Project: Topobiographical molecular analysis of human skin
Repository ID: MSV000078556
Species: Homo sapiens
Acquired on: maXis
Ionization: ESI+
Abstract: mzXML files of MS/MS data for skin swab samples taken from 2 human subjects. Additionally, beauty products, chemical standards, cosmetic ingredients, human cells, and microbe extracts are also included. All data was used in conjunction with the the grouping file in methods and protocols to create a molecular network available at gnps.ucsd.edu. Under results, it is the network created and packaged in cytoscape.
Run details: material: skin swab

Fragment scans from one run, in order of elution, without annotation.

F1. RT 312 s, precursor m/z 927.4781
M/Z | abundance
107.085 | 561
117.070 | 493
129.066 | 862
143.086 | 616
169.100 | 438
193.101 | 493
205.100 | 533
207.116 | 684
209.091 | 465
221.127 | 561
223.109 | 438
247.144 | 972
262.170 | 671
267.136 | 547
269.152 | 479
287.183 | 465
305.192 | 506
306.192 | 479
447.219 | 465
448.247 | 465
507.232 | 999
567.255 | 438
583.284 | 465
627.274 | 602
687.300 | 479
923.009 | 739
924.018 | 547
924.434 | 643

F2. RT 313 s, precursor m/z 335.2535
M/Z | abundance
105.036 | 631
106.036 | 333
111.035 | 368
135.077 | 403
139.109 | 403
139.931 | 386
149.059 | 999
150.064 | 876
159.007 | 333
161.130 | 368
164.142 | 386
187.107 | 350
191.182 | 631
197.018 | 420
197.126 | 508
209.117 | 403
218.074 | 473
225.996 | 438
241.079 | 526
257.150 | 350
280.234 | 456
283.117 | 386
289.181 | 368
295.183 | 596
305.033 | 350
315.235 | 420
333.161 | 473
333.203 | 473

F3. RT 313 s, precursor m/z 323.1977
M/Z | abundance
103.054 | 354
105.072 | 134
108.049 | 146
115.054 | 264
133.063 | 519
147.079 | 157
151.074 | 307
154.082 | 134
157.101 | 157
161.056 | 350
175.076 | 146
176.082 | 334
177.088 | 216
185.093 | 189
203.105 | 165
207.082 | 134
222.062 | 165
229.128 | 197
230.131 | 271
243.100 | 362
259.166 | 370
260.175 | 134
281.115 | 146
292.144 | 138
295.172 | 149
321.110 | 999
321.164 | 134
321.203 | 433

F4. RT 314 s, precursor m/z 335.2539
M/Z | abundance
105.036 | 833
107.038 | 389
119.087 | 426
121.100 | 444
123.086 | 463
129.068 | 426
135.119 | 370
140.013 | 370
149.060 | 814
150.063 | 999
151.066 | 370
153.049 | 426
166.099 | 426
176.147 | 370
205.125 | 370
210.104 | 389
224.090 | 463
225.121 | 463
231.127 | 370
243.102 | 500
280.128 | 444
280.165 | 592
295.135 | 518
302.109 | 407
320.154 | 444
333.161 | 407
333.200 | 463
333.228 | 481

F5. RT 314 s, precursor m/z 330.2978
M/Z | abundance
93.073 | 60
105.032 | 233
106.044 | 69
121.104 | 96
129.056 | 66
133.102 | 63
149.059 | 999
149.098 | 60
150.063 | 80
169.123 | 69
195.138 | 143
196.137 | 60
199.125 | 60
201.167 | 60
222.065 | 63
231.168 | 69
249.221 | 63
251.196 | 82
255.060 | 66
265.224 | 121
268.265 | 148
277.219 | 214
279.230 | 173
293.205 | 77
295.226 | 170
296.224 | 63
297.233 | 66
311.249 | 60

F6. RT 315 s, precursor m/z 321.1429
M/Z | abundance
115.051 | 319
119.089 | 319
133.062 | 333
135.084 | 333
151.073 | 999
155.001 | 319
158.073 | 506
161.060 | 639
176.079 | 932
177.085 | 839
185.099 | 759
189.071 | 333
191.101 | 319
193.069 | 400
193.092 | 533
199.071 | 360
207.086 | 333
223.085 | 319
229.120 | 440
230.132 | 319
231.118 | 413
235.134 | 373
259.165 | 812
269.121 | 319
281.121 | 400
287.092 | 360
305.178 | 559
319.183 | 440

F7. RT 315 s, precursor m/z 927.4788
M/Z | abundance
91.054 | 378
121.098 | 349
131.084 | 272
171.116 | 339
181.101 | 398
183.119 | 330
205.111 | 262
207.118 | 514
221.131 | 339
247.153 | 602
305.191 | 398
307.113 | 310
324.212 | 349
365.215 | 349
406.921 | 301
416.461 | 272
447.217 | 582
507.234 | 378
508.232 | 446
547.568 | 272
567.257 | 902
627.283 | 708
666.352 | 310
687.297 | 310
688.294 | 301
923.010 | 999
923.421 | 349
924.022 | 572

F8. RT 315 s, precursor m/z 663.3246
M/Z | abundance
110.069 | 77
143.981 | 71
158.101 | 71
165.055 | 71
166.094 | 77
227.130 | 71
229.083 | 74
249.110 | 71
275.044 | 74
321.111 | 999
321.163 | 74
321.200 | 71
321.301 | 71
322.111 | 660
323.116 | 130
353.189 | 77
365.134 | 552
365.224 | 117
366.139 | 99
367.137 | 105
376.120 | 89
416.236 | 80
489.290 | 74
500.742 | 86
506.274 | 77
511.193 | 71
631.401 | 80
661.385 | 99

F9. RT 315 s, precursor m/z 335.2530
M/Z | abundance
105.033 | 567
133.104 | 321
135.123 | 296
145.088 | 234
149.060 | 469
149.976 | 234
150.061 | 247
160.074 | 234
182.121 | 308
183.072 | 259
187.148 | 296
191.116 | 247
195.102 | 321
197.104 | 370
216.010 | 358
223.160 | 271
234.162 | 296
245.069 | 185
254.038 | 259
276.133 | 259
281.157 | 247
303.130 | 247
317.194 | 333
318.328 | 259
319.209 | 185
324.179 | 284
333.205 | 999

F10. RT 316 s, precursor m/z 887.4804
M/Z | abundance
127.082 | 317
141.095 | 317
155.070 | 439
167.067 | 317
214.115 | 329
239.818 | 378
242.157 | 390
249.163 | 317
251.097 | 317
271.157 | 304
283.144 | 292
337.098 | 317
514.061 | 304
525.236 | 378
529.721 | 378
544.205 | 317
564.653 | 317
601.242 | 329
671.290 | 548
687.297 | 414
732.911 | 304
743.317 | 341
843.368 | 475
866.413 | 999
867.403 | 451
883.437 | 938
884.441 | 853
885.446 | 524

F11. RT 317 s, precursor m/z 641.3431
M/Z | abundance
91.054 | 375
95.086 | 453
128.065 | 375
129.068 | 656
137.060 | 406
143.084 | 999
145.100 | 375
146.108 | 375
159.082 | 468
187.116 | 500
199.151 | 890
232.129 | 406
240.179 | 437
255.093 | 406
260.175 | 406
281.187 | 421
285.152 | 421
297.178 | 562
329.165 | 437
335.222 | 671
337.104 | 843
421.153 | 390
423.277 | 390
493.698 | 468
523.284 | 406
561.286 | 593
639.281 | 390
639.425 | 406

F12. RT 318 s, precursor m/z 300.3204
M/Z | abundance
109.064 | 35
120.087 | 40
136.126 | 35
138.170 | 33
155.063 | 45
156.087 | 35
164.091 | 37
167.118 | 37
185.111 | 40
211.215 | 35
214.100 | 43
241.218 | 35
247.080 | 52
252.269 | 143
253.278 | 38
255.285 | 37
257.252 | 120
258.254 | 35
261.122 | 40
264.270 | 127
265.176 | 37
265.266 | 43
266.142 | 37
266.253 | 37
280.238 | 47
281.171 | 35
282.279 | 999
283.283 | 386

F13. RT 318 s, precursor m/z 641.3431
M/Z | abundance
90.882 | 543
91.056 | 543
121.065 | 543
124.080 | 500
128.062 | 543
131.082 | 521
133.065 | 500
137.095 | 825
143.089 | 999
145.098 | 565
149.091 | 587
199.141 | 717
209.102 | 521
227.127 | 521
232.180 | 521
260.176 | 847
297.157 | 521
300.285 | 587
336.159 | 543
337.103 | 869
375.241 | 521
383.194 | 565
403.212 | 977
407.158 | 565
551.334 | 543
639.273 | 847
639.318 | 717
639.353 | 738

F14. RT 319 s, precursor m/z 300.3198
M/Z | abundance
93.069 | 60
121.041 | 41
123.113 | 46
125.095 | 42
138.135 | 48
144.060 | 46
147.114 | 39
152.153 | 41
153.086 | 50
163.085 | 54
190.067 | 50
225.139 | 42
234.123 | 46
239.145 | 41
246.234 | 46
252.269 | 278
254.260 | 54
258.248 | 41
263.203 | 41
263.237 | 48
264.272 | 131
265.156 | 41
267.746 | 42
281.211 | 64
282.242 | 52
282.279 | 999
283.282 | 255
298.169 | 46

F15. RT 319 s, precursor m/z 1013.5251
M/Z | abundance
117.072 | 539
131.084 | 799
137.099 | 479
194.102 | 539
207.117 | 919
233.129 | 639
235.148 | 779
239.061 | 479
247.143 | 500
261.147 | 479
276.132 | 639
333.223 | 479
396.671 | 539
403.176 | 479
443.214 | 519
473.241 | 759
474.936 | 500
502.157 | 539
533.246 | 659
534.265 | 519
593.270 | 599
612.308 | 479
699.419 | 719
713.312 | 779
714.319 | 479
773.335 | 999
815.444 | 739
833.384 | 579

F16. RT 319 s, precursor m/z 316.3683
M/Z | abundance
91.054 | 40
93.071 | 40
95.084 | 51
105.034 | 308
106.039 | 76
106.089 | 42
107.085 | 49
111.115 | 46
117.069 | 40
119.081 | 53
126.099 | 42
126.137 | 47
135.113 | 40
149.059 | 999
150.060 | 96
153.091 | 42
155.104 | 51
212.077 | 42
219.136 | 47
245.227 | 64
253.259 | 51
255.242 | 46
263.237 | 89
281.248 | 93
283.265 | 42
293.143 | 51
298.310 | 42
301.091 | 44

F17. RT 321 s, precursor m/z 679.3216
M/Z | abundance
109.068 | 23
115.053 | 23
121.101 | 34
127.037 | 22
143.081 | 28
149.064 | 23
159.117 | 25
189.106 | 24
202.107 | 24
203.058 | 23
239.126 | 26
256.156 | 27
337.105 | 444
338.108 | 140
347.198 | 23
363.214 | 37
364.702 | 25
365.135 | 999
365.190 | 49
366.139 | 260
367.151 | 34
447.279 | 31
506.770 | 23
508.253 | 23
521.252 | 24
523.743 | 39
644.063 | 23
677.458 | 25

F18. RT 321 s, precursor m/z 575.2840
M/Z | abundance
107.088 | 66
125.095 | 64
149.059 | 73
157.097 | 64
171.120 | 71
175.080 | 64
191.138 | 64
227.130 | 111
232.107 | 66
245.135 | 88
261.111 | 239
262.112 | 111
337.105 | 999
338.113 | 168
362.091 | 66
368.223 | 76
386.239 | 64
397.217 | 95
406.175 | 64
407.195 | 71
414.706 | 64
419.754 | 66
420.686 | 78
429.241 | 88
537.305 | 78
539.339 | 99
555.312 | 137
556.327 | 66

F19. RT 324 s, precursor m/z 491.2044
M/Z | abundance
105.032 | 114
109.064 | 20
110.105 | 20
149.060 | 210
150.062 | 48
160.147 | 19
186.043 | 19
197.011 | 26
249.043 | 30
261.187 | 34
267.054 | 39
275.100 | 19
285.065 | 33
319.045 | 28
334.097 | 999
335.098 | 91
336.093 | 37
345.069 | 39
353.077 | 27
371.081 | 94
371.148 | 21
372.082 | 21
389.094 | 20
457.262 | 24
473.292 | 28
475.107 | 173
476.107 | 66
489.279 | 43

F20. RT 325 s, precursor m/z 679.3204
M/Z | abundance
107.103 | 33
112.123 | 41
114.096 | 33
149.059 | 51
151.076 | 37
163.074 | 31
184.077 | 35
189.041 | 35
238.921 | 30
261.219 | 33
266.090 | 30
295.211 | 30
335.128 | 35
337.106 | 474
338.107 | 177
339.109 | 50
356.210 | 31
363.220 | 42
365.136 | 999
365.240 | 52
366.140 | 216
366.235 | 31
367.152 | 46
429.147 | 35
472.224 | 38
497.225 | 34
643.370 | 31
677.344 | 31

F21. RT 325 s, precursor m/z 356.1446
M/Z | abundance
105.033 | 143
130.848 | 52
149.059 | 999
149.096 | 67
150.100 | 57
163.071 | 54
167.021 | 91
197.010 | 70
199.125 | 60
225.148 | 54
227.131 | 65
229.049 | 57
259.208 | 54
267.152 | 52
275.169 | 57
281.141 | 52
314.266 | 70
323.225 | 60
334.251 | 67
337.243 | 54
338.269 | 70
339.257 | 70
343.205 | 54
344.669 | 78
346.665 | 62
347.699 | 65
354.022 | 65
354.089 | 101

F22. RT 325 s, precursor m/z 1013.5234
M/Z | abundance
91.055 | 358
131.085 | 290
142.084 | 222
180.114 | 213
193.103 | 683
209.130 | 265
229.070 | 282
233.136 | 324
251.140 | 342
265.186 | 213
331.209 | 316
351.207 | 222
391.224 | 521
451.249 | 222
473.225 | 384
509.321 | 299
533.265 | 393
544.271 | 230
594.279 | 290
653.284 | 999
654.297 | 401
713.332 | 239
714.333 | 333
729.278 | 230
833.354 | 316
834.368 | 248
1011.402 | 265
1011.467 | 230

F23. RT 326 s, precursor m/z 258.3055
M/Z | abundance
87.110 | 172
93.071 | 165
99.080 | 697
103.080 | 158
105.033 | 661
106.036 | 223
109.100 | 280
113.061 | 172
117.092 | 345
119.072 | 180
125.096 | 503
135.114 | 172
141.071 | 165
143.107 | 266
149.131 | 244
151.054 | 252
163.076 | 812
164.079 | 546
164.116 | 172
169.046 | 165
171.100 | 266
189.112 | 345
202.084 | 223
205.111 | 208
239.129 | 230
240.270 | 999
242.130 | 172
256.128 | 201

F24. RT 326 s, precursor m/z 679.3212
M/Z | abundance
106.035 | 29
163.075 | 30
165.083 | 30
189.095 | 34
283.208 | 32
285.061 | 30
308.990 | 33
337.105 | 545
338.109 | 120
339.108 | 66
347.209 | 33
355.206 | 49
361.231 | 49
365.137 | 999
366.139 | 223
373.126 | 35
381.685 | 34
432.179 | 30
444.018 | 30
454.252 | 32
471.144 | 30
513.804 | 35
525.715 | 32
552.819 | 32
581.367 | 30
647.400 | 52
663.428 | 41
677.388 | 49

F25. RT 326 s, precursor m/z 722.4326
M/Z | abundance
91.054 | 202
117.068 | 146
119.085 | 202
121.097 | 138
142.078 | 164
155.085 | 134
156.095 | 220
157.103 | 164
168.089 | 142
169.100 | 151
171.115 | 138
183.114 | 168
214.176 | 142
215.143 | 138
225.164 | 327
249.116 | 172
285.186 | 263
330.051 | 146
337.105 | 357
345.205 | 624
346.206 | 159
405.227 | 452
406.224 | 151
411.238 | 168
465.247 | 134
645.314 | 999
646.319 | 375
647.318 | 146

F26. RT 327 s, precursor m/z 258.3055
M/Z | abundance
95.084 | 187
99.080 | 196
103.057 | 232
105.034 | 348
107.088 | 214
123.044 | 196
125.095 | 749
130.121 | 223
135.082 | 187
139.111 | 205
153.094 | 330
163.075 | 999
164.074 | 410
171.103 | 312
172.106 | 205
177.129 | 187
191.179 | 187
191.991 | 196
192.093 | 223
197.082 | 196
223.133 | 214
225.187 | 437
229.119 | 214
239.145 | 250
240.268 | 624
241.274 | 330
256.198 | 205
256.261 | 223

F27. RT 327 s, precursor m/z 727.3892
M/Z | abundance
91.053 | 999
95.084 | 552
109.060 | 417
119.085 | 462
121.065 | 387
129.072 | 552
131.085 | 715
141.070 | 537
142.070 | 581
143.084 | 552
157.097 | 432
163.079 | 462
169.104 | 909
177.128 | 403
183.114 | 805
187.102 | 387
197.132 | 701
225.165 | 954
245.122 | 447
285.178 | 507
286.177 | 432
297.184 | 447
317.173 | 417
416.052 | 403
427.200 | 790
646.308 | 447
667.304 | 894
724.455 | 432

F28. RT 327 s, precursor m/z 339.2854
M/Z | abundance
105.070 | 17
113.011 | 19
116.062 | 13
119.082 | 14
142.074 | 14
149.146 | 13
163.074 | 13
166.868 | 16
173.126 | 14
202.081 | 13
211.100 | 14
213.048 | 15
221.118 | 14
229.154 | 14
231.187 | 16
247.125 | 14
249.797 | 14
253.108 | 13
255.994 | 13
280.118 | 18
281.054 | 14
293.205 | 14
305.209 | 14
306.170 | 16
336.191 | 16
337.105 | 999
337.175 | 17
337.241 | 16

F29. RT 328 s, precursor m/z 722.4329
M/Z | abundance
91.053 | 119
105.070 | 102
117.069 | 195
130.082 | 106
131.085 | 161
133.065 | 102
135.078 | 140
141.073 | 135
169.101 | 212
184.128 | 140
225.160 | 406
285.181 | 165
286.191 | 148
307.113 | 110
322.156 | 106
337.104 | 190
345.210 | 220
365.132 | 119
367.224 | 127
405.226 | 292
562.448 | 106
645.307 | 999
646.313 | 339
647.313 | 190
648.339 | 106
667.416 | 106
694.874 | 161
703.759 | 110

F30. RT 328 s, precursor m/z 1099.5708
M/Z | abundance
105.070 | 536
117.068 | 442
141.067 | 400
143.087 | 505
185.096 | 610
197.133 | 505
207.117 | 431
221.129 | 589
237.141 | 431
247.150 | 400
248.154 | 315
251.138 | 347
301.186 | 410
417.245 | 767
418.249 | 484
477.257 | 484
537.270 | 368
559.261 | 358
575.277 | 326
616.088 | 368
619.287 | 694
739.327 | 505
741.339 | 336
799.356 | 421
859.373 | 568
919.395 | 999
979.401 | 694
1095.495 | 336
